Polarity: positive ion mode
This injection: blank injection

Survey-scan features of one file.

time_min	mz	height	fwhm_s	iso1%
16.47	173.1647	1.5e4	178	-
16.47	143.1066	1.4e4	78	-
16.47	227.2114	1.2e4	107	-
16.47	163.0753	9.7e3	8	-
16.51	118.0908	2.5e4	37	-
16.51	99.0921	1.5e4	242	-
16.51	185.0919	1.2e4	64	-
16.51	171.1204	1.1e4	45	-
16.54	151.1117	1.7e4	138	-
16.58	228.1591	1.6e4	189	-
16.58	197.1535	1.4e4	53	-
16.58	198.1124	1.3e4	71	-
16.58	98.0968	9.7e3	15	-
16.61	129.1387	1.5e4	129	-
16.61	228.1228	1.5e4	267	-
16.61	365.2063	1.3e4	49	-
16.61	183.0098	1.2e4	27	-
16.61	611.1828	1.0e4	22	-
16.61	119.0605	9.9e3	16	-
16.61	270.1476	9.4e3	14	-
16.61	296.9255	9.3e3	20	-
16.61	165.0621	9.0e3	8	-
16.64	124.1122	2.9e4	370	-
16.64	85.0765	1.7e4	47	-
16.64	419.3146	1.4e4	48	-
16.64	146.0599	1.1e4	33	-
16.64	192.1018	9.6e3	21	-
16.68	111.0920	7.4e4	351	-
16.68	173.1001	1.2e4	60	-
16.68	199.0964	1.0e4	18	-
16.68	103.1314	9.8e3	31	-
16.68	196.0126	8.9e3	21	-
16.71	87.0922	1.3e4	177	-
16.71	162.9843	1.2e4	31	-
16.71	255.1951	1.2e4	29	-
16.71	209.1171	1.1e4	14	-
16.75	221.0740	1.2e4	70	-
16.75	129.0910	1.1e4	35	-
16.75	98.0433	9.5e3	12	-
16.78	182.1175	1.6e4	308	-
